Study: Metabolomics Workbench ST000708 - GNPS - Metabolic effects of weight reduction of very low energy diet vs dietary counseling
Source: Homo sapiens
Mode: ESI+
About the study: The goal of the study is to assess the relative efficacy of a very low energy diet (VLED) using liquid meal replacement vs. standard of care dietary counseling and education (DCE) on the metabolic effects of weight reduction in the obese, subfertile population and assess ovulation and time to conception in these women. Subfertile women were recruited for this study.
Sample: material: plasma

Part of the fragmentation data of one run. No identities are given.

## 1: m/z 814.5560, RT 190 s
814.555 100
796.549 19
184.071 14
778.530 5
646.417 1
714.477 1
755.448 1

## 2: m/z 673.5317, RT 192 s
329.243 100
367.281 18
613.508 12
613.487 4

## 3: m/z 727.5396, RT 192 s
667.513 100
309.207 12
443.270 12
383.247 4
323.227 3

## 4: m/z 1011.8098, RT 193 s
1011.804 100
667.514 65
727.533 11
309.219 3
951.643 2

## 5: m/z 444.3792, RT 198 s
444.380 100
59.063 33
324.231 10
184.073 10
427.310 8
427.376 7
185.113 7
315.177 5
323.218 4
310.213 3
427.294 3
409.340 3
384.241 2
363.366 2

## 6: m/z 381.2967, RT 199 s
381.300 100
172.943 16
321.195 9
363.306 8
227.146 8
209.137 6
260.965 6
214.984 4
276.982 4
260.923 3
237.157 2
216.930 2
213.120 2
207.109 2

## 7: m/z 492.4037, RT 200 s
102.129 100
492.400 86
419.241 50
363.170 48
475.290 37
475.310 24
307.107 21
432.246 13
251.046 9
149.021 8
100.111 7
325.205 6
479.996 5
467.893 4

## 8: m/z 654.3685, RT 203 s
637.338 100
654.366 18
581.277 12
353.188 5

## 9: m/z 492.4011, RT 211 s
102.129 100
492.402 71
475.296 46
363.171 38
419.232 28
307.111 14
251.046 11
391.282 8
149.023 7
101.116 3

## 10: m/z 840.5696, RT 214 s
840.566 100
822.561 33
804.554 18
184.073 12
672.416 2

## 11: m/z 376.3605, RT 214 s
341.305 100
359.316 55
267.268 20
285.279 6
57.073 4
71.087 3
95.086 3

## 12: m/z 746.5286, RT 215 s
728.522 100
746.529 63
184.072 24

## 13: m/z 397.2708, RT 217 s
397.273 100
323.227 22
337.234 3
173.040 3
379.292 2
155.034 2
256.960 2
365.308 1
131.086 1
285.168 1

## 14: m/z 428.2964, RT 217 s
428.298 100
184.073 55
332.222 6
166.069 5
368.333 4
341.313 3
221.104 3
411.293 2
341.296 2
393.378 2

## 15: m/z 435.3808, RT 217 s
435.380 100
184.076 15
185.075 5
417.356 5
323.231 3
417.384 2
399.328 2

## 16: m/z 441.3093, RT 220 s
175.047 100
184.076 40
423.289 36
175.060 29
307.231 23
381.281 17
88.112 16
307.254 15
82.951 12
423.314 9
423.337 9
82.943 8
184.069 6

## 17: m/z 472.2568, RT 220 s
472.256 100
338.201 67
454.248 46
206.000 16
341.306 16
412.244 7
145.976 6
414.273 5
412.223 5
336.200 5
169.973 2

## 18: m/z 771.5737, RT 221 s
413.264 100
753.521 13
381.298 5
184.073 4

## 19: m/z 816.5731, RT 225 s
816.572 100
798.558 19
184.073 12
780.542 3
716.486 1
676.454 1
185.075 1

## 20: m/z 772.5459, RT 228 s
772.547 100
754.539 100
184.074 28

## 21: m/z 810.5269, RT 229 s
810.527 100
751.452 22
627.460 15
184.074 2

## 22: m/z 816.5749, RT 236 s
816.569 100
184.072 11
798.560 11
716.483 2
676.444 1
185.076 1
657.507 1

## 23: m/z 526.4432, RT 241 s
526.444 100
88.112 45
491.436 19
441.333 17
327.198 11
491.459 9
413.265 9
473.430 8
184.070 7
473.458 7
491.474 6
183.160 4
101.065 3
504.357 3

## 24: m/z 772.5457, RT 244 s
772.538 100
754.537 41
184.073 17

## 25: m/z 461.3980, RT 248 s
461.399 100
401.345 23
183.103 15
401.374 12
383.316 5
443.411 3
443.372 2
281.219 2
317.299 2
177.116 2
443.347 2
383.380 2
419.364 2
261.228 2

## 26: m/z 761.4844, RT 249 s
761.484 100
219.173 82
744.464 7
743.541 6
184.072 4
688.390 3
179.109 3

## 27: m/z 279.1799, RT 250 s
149.023 100
98.976 68
159.032 43
201.046 42
158.996 25
219.054 10
219.090 10
205.086 8
121.029 6
173.050 5
279.178 4
167.034 3

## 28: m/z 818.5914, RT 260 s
818.587 100
800.579 19
184.073 13
759.454 3
635.463 2
718.499 1
815.972 1
678.467 1

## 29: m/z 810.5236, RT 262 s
810.523 100
792.549 12
751.450 11
627.457 7
184.072 6
609.441 2
751.490 1
807.911 1

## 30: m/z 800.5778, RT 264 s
782.566 100
800.576 60
184.072 18

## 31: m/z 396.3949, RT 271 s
59.063 100
338.336 54
379.352 24
101.060 13
321.303 9
114.092 5
87.047 4
84.078 3
169.910 3

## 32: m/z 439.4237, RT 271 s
102.092 100
439.426 62
338.341 35
376.291 32
102.132 27
101.135 10
60.047 9
338.358 8
421.391 8
184.062 7
376.307 4
398.302 4

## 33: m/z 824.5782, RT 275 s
806.568 100
824.577 85
184.073 21

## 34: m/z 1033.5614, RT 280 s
1033.561 100
643.288 77
413.264 40

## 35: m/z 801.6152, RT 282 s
783.571 100
184.073 20

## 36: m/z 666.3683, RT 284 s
666.364 100
621.308 85
509.180 11
565.250 7
453.115 3

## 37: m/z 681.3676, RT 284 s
621.307 100
509.183 33
565.245 33
453.122 11
335.176 10
279.114 7
681.370 7
271.205 6
223.051 5

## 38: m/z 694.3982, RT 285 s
694.396 100
621.310 36
74.098 8
579.531 5
565.247 4
509.179 4
184.072 2
579.557 1

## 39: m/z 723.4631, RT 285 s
622.311 100
102.128 31
621.311 16
510.186 6
103.132 6
566.256 3

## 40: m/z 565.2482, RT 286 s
565.247 100
509.188 48
453.123 13
223.051 9
279.114 8
335.180 6
271.205 5
397.061 3
215.144 2

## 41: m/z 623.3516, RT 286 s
511.192 100
567.254 88
510.189 52
455.128 21
454.128 18
566.254 17
223.052 14
280.120 12
336.180 11
224.055 11
279.114 10
337.183 10
272.208 8
335.177 8

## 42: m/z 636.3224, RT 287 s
619.292 100
619.323 44
369.340 17
621.364 13
606.240 13
321.167 13
369.367 10
563.293 4

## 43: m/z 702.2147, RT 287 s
702.213 100
644.297 52
355.070 49
371.100 48
445.122 34
429.093 34
184.073 18
281.053 17
341.014 13
223.064 11
643.281 9
266.998 8
341.027 8
667.187 6

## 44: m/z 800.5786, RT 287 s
782.568 100
800.579 73
184.073 21

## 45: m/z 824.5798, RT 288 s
806.569 100
824.579 94
184.073 21
765.499 4

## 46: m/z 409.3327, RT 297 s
149.023 100
409.328 92
150.028 49
392.280 42
392.305 18
293.220 13
392.323 13
151.072 10
280.162 10
163.081 8
113.131 8
337.326 8
177.091 7
349.262 6

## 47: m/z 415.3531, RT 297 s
415.352 100
151.077 48
177.091 18
205.124 17
191.103 13
165.091 7
355.103 5
190.907 5
189.126 4
398.367 3
163.081 3
160.093 3
57.078 2
95.083 2

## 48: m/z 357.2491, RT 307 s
357.251 100
348.250 30
162.945 21
236.238 15
222.022 11
256.965 7
118.918 6

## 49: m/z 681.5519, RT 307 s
681.550 100
622.480 26
498.484 19
468.476 4
622.526 2
639.330 2
621.316 2
474.470 1
492.469 1
679.383 1

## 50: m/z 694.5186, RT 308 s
694.516 100
579.534 13
474.467 11
492.476 9
664.987 7
280.267 2
346.005 2
628.399 2
664.962 2
493.482 2
624.396 2
86.101 1
236.232 1
448.787 1

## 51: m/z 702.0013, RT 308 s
184.072 100
702.008 66
474.465 12
185.073 5
683.548 5
492.487 4
700.380 3
683.520 3
672.469 3
166.058 3

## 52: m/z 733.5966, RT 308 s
733.586 100
675.545 74
184.075 61
715.546 4

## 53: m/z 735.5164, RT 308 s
735.515 100
697.521 48
705.504 29
677.559 27
676.477 25
514.457 23
184.071 16
552.490 14
675.967 13
638.490 10
705.475 10
552.463 10
697.549 9
638.457 9

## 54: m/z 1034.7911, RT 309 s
697.529 100
1034.786 51
638.445 19
698.540 14
643.308 4
856.594 3

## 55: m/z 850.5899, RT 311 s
850.591 100
832.586 72
184.073 13
791.514 9
667.526 5

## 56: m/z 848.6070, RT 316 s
789.501 100
665.512 56
184.072 4

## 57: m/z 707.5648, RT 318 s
707.564 100
648.491 24
524.502 15
494.490 4
184.069 1
500.479 1
518.490 1

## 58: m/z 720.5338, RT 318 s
720.529 100
500.483 8
518.488 6
184.073 2
680.434 2
690.979 2
461.789 2
691.004 2
718.250 2
280.261 1
629.034 1
262.252 1
662.432 1
500.511 1

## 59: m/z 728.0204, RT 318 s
728.020 100
184.073 19
500.471 18
518.490 11
698.495 6
518.515 5
184.096 1
695.400 1
280.268 1

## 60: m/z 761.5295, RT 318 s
761.531 100
219.174 52
688.389 29
723.528 28
703.555 19
632.326 17
184.072 16
731.523 13
724.545 11
744.456 10
540.485 7
664.446 7
664.482 5
701.987 5
